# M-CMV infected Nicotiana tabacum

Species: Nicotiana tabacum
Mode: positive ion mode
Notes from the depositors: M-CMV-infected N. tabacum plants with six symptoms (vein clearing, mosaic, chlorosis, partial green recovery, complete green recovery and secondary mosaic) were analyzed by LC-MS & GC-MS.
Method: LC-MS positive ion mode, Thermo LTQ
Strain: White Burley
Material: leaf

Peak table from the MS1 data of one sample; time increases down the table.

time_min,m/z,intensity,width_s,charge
6.09,864.8,2.7e4,3,-
6.09,639.8,2.0e4,3,-
6.09,980.2,1.9e4,4,-
6.09,958.9,1.8e4,2,-
6.09,983.2,1.7e4,3,-
6.09,963.7,1.7e4,4,-
6.09,946.6,1.7e4,3,-
6.09,591.9,1.7e4,1,-
6.09,972.6,1.6e4,3,-
6.09,670.8,1.4e4,2,1
6.09,680.3,1.4e4,3,-
6.09,656.6,1.3e4,7,-
6.09,552.9,1.3e4,2,-
6.09,586.0,1.3e4,5,-
6.09,915.7,1.3e4,6,-
6.09,763.0,1.3e4,2,-
6.09,995.6,1.2e4,3,-
6.10,610.5,3.9e4,3,-
6.10,695.0,3.4e4,2,-
6.10,690.1,3.3e4,6,-
6.10,928.1,2.3e4,4,-
6.10,921.7,2.1e4,3,-
6.10,911.5,2.0e4,5,-
6.10,974.1,1.9e4,3,-
6.10,577.7,1.8e4,3,-
6.10,530.5,1.3e4,4,-
6.10,427.4,1.3e4,3,-
6.10,683.4,1.3e4,5,-
6.10,873.7,6.6e4,3,-
6.10,628.6,5.6e4,3,-
6.10,620.6,3.9e4,2,-
6.10,959.9,3.7e4,4,-
6.10,407.6,3.0e4,4,-
6.10,426.3,2.1e4,4,-
6.10,867.8,1.9e4,3,-
6.10,604.5,1.8e4,2,-
6.10,870.1,1.7e4,3,-
6.10,788.7,1.7e4,3,-
6.10,989.0,1.3e4,6,-
6.11,454.2,5.7e4,2,1
6.11,880.8,5.0e4,3,-
6.11,265.2,4.0e4,3,-
6.11,459.4,3.6e4,3,1
6.11,862.8,3.5e4,6,-
6.11,939.3,3.0e4,3,-
6.11,781.4,2.4e4,4,-
6.11,440.4,2.2e4,3,-
6.11,845.5,2.0e4,3,-
6.11,898.2,1.8e4,3,-
6.11,716.4,1.7e4,7,-
6.11,945.8,1.5e4,8,-
6.11,649.6,1.2e4,6,-
6.12,891.5,5.4e4,2,-
6.12,619.5,4.7e4,3,-
6.12,621.6,4.6e4,3,-
6.12,863.6,4.1e4,6,-
6.12,623.7,3.7e4,2,-
6.12,433.5,3.6e4,3,-
6.12,819.8,3.2e4,3,-
6.12,870.8,2.7e4,5,-
6.12,495.4,2.2e4,4,-
6.12,482.1,1.3e4,3,-
6.12,697.4,1.3e4,3,-
6.12,869.4,1.2e4,17,-
6.12,624.5,3.0e4,2,1
6.12,861.9,2.9e4,3,-
6.12,603.8,2.8e4,2,-
6.12,617.6,2.2e4,3,-
6.12,530.1,2.0e4,5,-
6.12,468.4,1.4e4,2,-
6.13,906.2,6.8e4,6,-
6.13,95.6,6.5e4,3,-
6.13,408.3,5.1e4,1,-
6.13,878.9,4.0e4,8,-
6.13,556.9,3.2e4,2,1
6.13,690.9,2.7e4,3,-
6.13,836.7,2.0e4,9,-
6.14,879.7,5.1e4,6,-
6.14,688.4,2.1e4,3,-
6.14,746.7,1.3e4,4,-
6.14,689.3,4.8e4,2,-
6.14,943.8,3.2e4,5,-
6.14,910.2,2.6e4,2,-
6.14,592.8,2.5e4,2,1
6.14,984.4,2.4e4,10,-
6.14,832.8,1.7e4,9,-
6.15,586.4,6.0e4,5,1
6.15,613.3,3.5e4,4,-
6.15,223.9,1.7e4,6,-
6.15,691.2,1.2e4,4,-
6.15,986.3,1.2e4,4,-
6.15,830.7,1.2e4,6,-
6.16,907.3,5.0e4,8,1
6.16,640.2,3.4e4,4,-
6.16,271.3,2.8e4,3,-
6.16,981.3,2.8e4,4,-
6.16,782.6,2.0e4,4,-
6.16,837.8,1.9e4,10,-
6.16,952.5,1.7e4,3,-
6.16,897.0,1.6e4,9,-
6.16,324.3,1.6e4,3,-
6.16,915.7,1.5e4,11,-
6.17,848.7,3.7e4,9,1
6.17,981.2,2.7e4,8,-
6.17,911.3,2.0e4,4,-
6.17,937.9,1.6e4,6,-
6.17,755.8,1.2e4,4,-
6.17,763.8,1.2e4,3,-
6.17,860.8,2.0e4,10,-
6.17,607.7,1.9e4,3,-
6.17,668.4,1.6e4,9,-
6.17,233.8,1.4e4,4,-
6.17,831.8,1.4e4,8,-
6.17,912.8,1.3e4,4,-
6.17,686.5,1.3e4,6,-
6.17,666.3,1.2e4,3,-
6.18,893.3,1.7e4,7,-
6.18,951.6,1.7e4,7,-
6.18,844.6,1.6e4,10,-
6.18,924.8,1.6e4,8,-
6.18,207.2,1.5e4,8,-
6.19,824.6,2.3e4,8,-
6.19,732.6,1.4e4,8,-
6.19,680.1,1.3e4,5,-
6.19,971.8,1.3e4,8,-
6.20,904.4,5.4e4,5,1
6.20,850.7,5.0e4,9,1
6.20,822.7,4.6e4,4,-
6.20,634.6,4.2e4,8,1
6.20,390.4,3.7e4,2,-
6.20,900.6,3.0e4,6,-
6.20,883.6,1.9e4,4,-
6.20,606.6,1.6e4,2,-
6.20,934.6,1.6e4,7,1
6.20,332.3,1.5e4,7,-
6.20,685.4,1.5e4,3,-
6.20,791.6,1.4e4,5,-
6.20,919.7,1.4e4,9,-
6.20,309.3,1.3e4,8,-
6.20,346.3,1.2e4,8,-
6.20,665.6,1.2e4,10,-
6.20,787.7,1.2e4,4,-
6.20,192.4,3.2e4,1,-
6.20,900.9,2.6e4,8,-
6.20,827.7,1.9e4,9,-
6.20,641.4,1.6e4,2,-
6.20,889.7,1.6e4,4,-
6.20,997.8,1.3e4,5,-
6.20,952.0,1.3e4,5,-
6.20,816.5,1.3e4,4,-
6.21,838.7,1.5e4,9,-
6.21,667.5,1.4e4,5,-
6.21,536.0,1.4e4,7,-
6.21,911.8,1.4e4,6,-
6.21,699.0,1.3e4,4,-
6.21,898.7,1.3e4,9,-
6.22,854.6,2.3e4,10,-
6.22,808.6,2.0e4,8,-
6.22,782.3,1.7e4,6,-
6.22,324.5,1.3e4,5,-
6.22,387.8,1.2e4,5,-
6.22,925.8,3.3e4,3,-
6.22,820.7,3.2e4,8,1
6.22,771.6,2.8e4,6,1
6.22,295.7,2.7e4,8,-
6.22,192.9,2.1e4,9,-
6.22,742.5,1.6e4,5,1
6.22,733.9,1.5e4,4,1
6.22,388.3,1.4e4,10,-
6.22,431.6,1.4e4,4,-
6.22,986.9,1.3e4,3,-
6.22,952.7,1.3e4,9,-
6.22,942.5,1.2e4,4,-
6.22,749.5,1.1e4,5,-
6.23,852.7,3.7e4,9,-
6.23,862.6,3.0e4,5,-
6.23,792.0,3.0e4,7,-
6.23,796.7,2.7e4,5,-
6.23,758.7,2.4e4,5,-
6.23,873.9,1.9e4,7,-
6.23,910.8,1.7e4,6,-
6.23,530.3,1.4e4,4,-
6.23,868.5,1.4e4,10,-
6.23,950.7,1.3e4,6,-
6.23,809.2,1.3e4,5,-
6.23,728.7,1.2e4,17,-
6.23,648.2,1.2e4,3,-
6.24,810.6,2.6e4,8,-
6.24,846.6,2.0e4,9,-
6.24,825.6,1.8e4,5,-
6.24,897.8,1.7e4,5,-
6.24,922.1,1.7e4,6,-
6.24,923.7,1.5e4,5,-
6.24,899.8,1.5e4,7,-
6.24,794.6,1.5e4,9,-
6.24,867.5,1.4e4,4,-
6.24,890.7,1.3e4,6,-
6.25,642.4,3.2e4,5,1
6.25,773.7,2.9e4,4,-
6.25,917.6,2.4e4,3,1
